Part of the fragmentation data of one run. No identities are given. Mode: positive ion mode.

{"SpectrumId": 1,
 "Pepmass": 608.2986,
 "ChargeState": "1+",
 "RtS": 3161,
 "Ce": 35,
 "masses": [395.275, 397.321, 448.252, 547.322, 548.333, 549.385, 575.279, 576.312, 579.314],
 "heights": [3, 3, 8, 100, 49, 8, 6, 3, 4]}

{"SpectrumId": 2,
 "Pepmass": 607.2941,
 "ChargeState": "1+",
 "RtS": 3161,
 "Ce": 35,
 "masses": [395.202, 547.314, 548.311, 575.233, 579.306],
 "heights": [2, 100, 31, 6, 3]}

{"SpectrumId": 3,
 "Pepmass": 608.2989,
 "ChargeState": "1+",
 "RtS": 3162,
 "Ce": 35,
 "masses": [395.215, 397.280, 448.174, 547.331, 548.316, 549.289, 575.273, 576.318, 579.265],
 "heights": [3, 2, 4, 100, 47, 7, 6, 3, 3]}

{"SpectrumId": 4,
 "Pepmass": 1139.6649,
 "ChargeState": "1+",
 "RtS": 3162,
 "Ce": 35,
 "masses": [1010.476, 1053.542, 1081.568, 1082.675, 1121.611, 1122.538],
 "heights": [4, 3, 100, 7, 33, 3]}

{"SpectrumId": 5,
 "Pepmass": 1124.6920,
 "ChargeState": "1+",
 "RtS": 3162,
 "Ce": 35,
 "masses": [864.545, 994.592, 995.636, 1038.592, 1065.766, 1066.677, 1067.631, 1096.680, 1105.643, 1106.664, 1107.736],
 "heights": [2, 3, 7, 4, 35, 100, 9, 5, 6, 23, 2]}

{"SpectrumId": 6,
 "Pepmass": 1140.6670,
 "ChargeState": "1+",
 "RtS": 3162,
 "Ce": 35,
 "masses": [1010.532, 1011.525, 1053.654, 1054.658, 1081.051, 1081.652, 1082.606, 1083.544, 1112.597, 1121.542, 1122.625, 1123.597],
 "heights": [2, 4, 2, 3, 4, 55, 100, 7, 2, 22, 47, 3]}

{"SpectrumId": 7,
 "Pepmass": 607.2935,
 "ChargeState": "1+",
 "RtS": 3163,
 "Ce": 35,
 "masses": [547.262, 548.272, 575.290, 576.333, 579.319],
 "heights": [100, 32, 6, 2, 3]}

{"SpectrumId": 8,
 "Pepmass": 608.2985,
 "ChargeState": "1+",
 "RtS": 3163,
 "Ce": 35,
 "masses": [547.348, 548.337, 549.276, 575.290, 576.352, 579.308],
 "heights": [100, 44, 7, 6, 2, 3]}

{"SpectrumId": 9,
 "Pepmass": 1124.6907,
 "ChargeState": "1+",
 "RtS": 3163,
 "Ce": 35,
 "masses": [864.544, 994.742, 995.644, 1038.665, 1062.622, 1065.853, 1066.679, 1067.712, 1096.699, 1105.635, 1106.654],
 "heights": [2, 5, 9, 5, 2, 60, 100, 7, 3, 10, 32]}

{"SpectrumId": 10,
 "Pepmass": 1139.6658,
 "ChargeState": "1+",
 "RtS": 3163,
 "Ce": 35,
 "masses": [1010.610, 1053.581, 1081.603, 1082.684, 1111.558, 1121.602, 1122.696],
 "heights": [5, 3, 100, 9, 3, 40, 4]}

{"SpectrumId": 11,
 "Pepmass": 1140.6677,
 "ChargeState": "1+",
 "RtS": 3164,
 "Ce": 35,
 "masses": [1010.539, 1011.539, 1053.639, 1054.636, 1081.606, 1082.647, 1083.629, 1111.622, 1112.625, 1121.637, 1122.619],
 "heights": [4, 3, 2, 2, 100, 70, 3, 2, 2, 40, 27]}

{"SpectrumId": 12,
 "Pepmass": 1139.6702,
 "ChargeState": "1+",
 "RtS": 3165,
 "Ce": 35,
 "masses": [1010.594, 1053.701, 1081.595, 1082.672, 1111.724, 1121.608, 1122.640],
 "heights": [4, 2, 100, 9, 2, 38, 4]}

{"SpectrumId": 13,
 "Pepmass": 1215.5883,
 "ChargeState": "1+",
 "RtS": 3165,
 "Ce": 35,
 "masses": [607.522, 635.791, 830.731, 1011.088, 1078.559, 1081.319, 1112.595, 1121.893, 1122.536, 1123.477, 1124.090, 1153.217, 1156.464, 1157.948, 1197.655],
 "heights": [21, 32, 31, 100, 87, 36, 19, 31, 51, 27, 21, 57, 24, 23, 30]}

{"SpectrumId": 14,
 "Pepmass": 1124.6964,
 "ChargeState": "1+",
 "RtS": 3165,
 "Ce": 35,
 "masses": [994.560, 995.570, 1038.713, 1065.583, 1066.616, 1067.647, 1096.594, 1105.752, 1106.653],
 "heights": [4, 9, 4, 38, 100, 8, 3, 11, 22]}

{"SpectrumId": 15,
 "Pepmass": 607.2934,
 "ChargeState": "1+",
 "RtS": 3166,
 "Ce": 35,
 "masses": [547.285, 548.276, 575.279, 579.347],
 "heights": [100, 28, 6, 2]}

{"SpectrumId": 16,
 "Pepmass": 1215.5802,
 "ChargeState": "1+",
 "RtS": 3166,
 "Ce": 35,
 "masses": [553.380, 666.433, 790.634, 810.878, 1015.796, 1093.694, 1122.664, 1123.876, 1142.164, 1156.714],
 "heights": [20, 63, 17, 50, 95, 43, 100, 21, 13, 46]}

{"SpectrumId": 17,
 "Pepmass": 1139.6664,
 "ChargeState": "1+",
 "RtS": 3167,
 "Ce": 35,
 "masses": [1010.524, 1053.535, 1081.602, 1082.608, 1111.613, 1121.601, 1122.719],
 "heights": [4, 3, 100, 8, 3, 37, 3]}

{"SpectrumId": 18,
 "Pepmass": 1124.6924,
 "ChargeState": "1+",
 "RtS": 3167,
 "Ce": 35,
 "masses": [863.398, 994.560, 995.629, 1037.733, 1038.613, 1062.723, 1065.669, 1066.602, 1067.610, 1095.734, 1096.779, 1105.661, 1106.654],
 "heights": [2, 6, 8, 3, 4, 2, 77, 100, 7, 3, 4, 15, 26]}

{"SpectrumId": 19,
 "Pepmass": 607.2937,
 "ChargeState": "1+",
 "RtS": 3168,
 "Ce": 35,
 "masses": [547.281, 548.312, 575.333, 579.304],
 "heights": [100, 28, 6, 3]}

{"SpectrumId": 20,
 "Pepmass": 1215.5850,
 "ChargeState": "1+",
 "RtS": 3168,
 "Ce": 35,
 "masses": [349.396, 541.109, 566.361, 581.453, 589.801, 607.611, 608.525, 766.440, 926.609, 991.918, 1078.640, 1099.052, 1101.353, 1121.727, 1122.663, 1123.850, 1154.952, 1157.104, 1178.721, 1186.463, 1196.949, 1197.828],
 "heights": [13, 24, 30, 10, 10, 45, 26, 10, 39, 9, 7, 18, 19, 21, 100, 21, 7, 15, 26, 7, 26, 26]}

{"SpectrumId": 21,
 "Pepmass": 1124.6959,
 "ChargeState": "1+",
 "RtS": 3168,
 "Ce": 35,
 "masses": [864.512, 994.548, 995.596, 1038.671, 1062.748, 1065.732, 1066.659, 1067.703, 1096.632, 1105.784, 1106.684, 1107.710],
 "heights": [2, 3, 7, 5, 2, 35, 100, 8, 4, 8, 23, 3]}

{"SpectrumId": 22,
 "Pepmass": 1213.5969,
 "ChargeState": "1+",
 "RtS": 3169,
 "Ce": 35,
 "masses": [910.740, 1030.627, 1121.631, 1155.896, 1180.852, 1181.662, 1195.565],
 "heights": [9, 15, 100, 21, 7, 18, 5]}

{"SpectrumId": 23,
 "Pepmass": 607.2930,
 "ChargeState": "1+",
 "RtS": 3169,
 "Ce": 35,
 "masses": [547.265, 548.310, 575.296, 579.311],
 "heights": [100, 31, 8, 3]}

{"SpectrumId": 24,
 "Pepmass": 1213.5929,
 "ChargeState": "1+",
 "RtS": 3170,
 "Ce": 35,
 "masses": [543.541, 576.614, 585.372, 605.482, 798.349, 880.415, 896.335, 1011.809, 1057.443, 1065.295, 1121.664, 1153.823, 1155.703, 1178.079, 1184.894, 1195.881],
 "heights": [11, 19, 10, 38, 56, 34, 14, 15, 38, 8, 100, 16, 58, 6, 9, 6]}

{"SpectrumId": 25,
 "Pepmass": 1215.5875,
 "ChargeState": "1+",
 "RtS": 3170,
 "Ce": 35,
 "masses": [356.167, 577.253, 608.654, 779.374, 812.559, 910.661, 1086.568, 1094.670, 1122.651, 1123.770, 1154.826, 1156.528, 1157.134, 1181.627, 1183.661, 1197.257, 1197.999],
 "heights": [66, 90, 67, 26, 42, 26, 89, 16, 29, 47, 40, 100, 18, 25, 32, 78, 85]}

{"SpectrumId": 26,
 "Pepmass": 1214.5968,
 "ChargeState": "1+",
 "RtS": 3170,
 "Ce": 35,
 "masses": [371.826, 403.153, 507.708, 525.507, 561.452, 608.585, 991.790, 1119.117, 1121.731, 1122.750, 1153.890, 1154.674, 1156.365, 1174.057, 1197.535],
 "heights": [23, 29, 26, 32, 5, 23, 17, 13, 16, 100, 10, 6, 20, 7, 11]}

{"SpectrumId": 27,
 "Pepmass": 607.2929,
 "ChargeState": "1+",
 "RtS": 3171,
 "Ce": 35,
 "masses": [547.270, 548.307, 575.391, 579.343],
 "heights": [100, 27, 6, 2]}

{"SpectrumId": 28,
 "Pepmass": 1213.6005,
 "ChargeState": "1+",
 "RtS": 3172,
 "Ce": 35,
 "masses": [460.382, 605.188, 606.044, 753.472, 785.588, 1121.702, 1184.521, 1195.761],
 "heights": [66, 37, 35, 16, 96, 100, 60, 62]}

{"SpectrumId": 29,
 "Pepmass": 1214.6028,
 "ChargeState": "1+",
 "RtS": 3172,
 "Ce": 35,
 "masses": [612.988, 631.281, 916.794, 958.079, 963.891, 1091.012, 1121.583, 1168.620],
 "heights": [27, 31, 26, 100, 34, 22, 91, 98]}

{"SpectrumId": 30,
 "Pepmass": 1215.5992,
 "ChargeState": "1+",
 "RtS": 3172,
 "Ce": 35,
 "masses": [433.117, 460.685, 461.361, 547.113, 548.482, 607.235, 608.420, 616.249, 741.570, 745.968, 792.620, 834.275, 843.651, 926.687, 1057.715, 1101.470, 1122.887, 1123.582, 1156.461, 1197.955],
 "heights": [9, 6, 8, 9, 20, 100, 35, 13, 13, 17, 8, 9, 8, 24, 5, 6, 15, 12, 44, 5]}

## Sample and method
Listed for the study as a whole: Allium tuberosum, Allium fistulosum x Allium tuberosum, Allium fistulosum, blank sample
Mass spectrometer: LTQ-FT (Thermo Fisher Scientific)
This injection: organism: Allium fistulosum x Allium tuberosum; tissue: leaf; cultivar: Nakamidori
Data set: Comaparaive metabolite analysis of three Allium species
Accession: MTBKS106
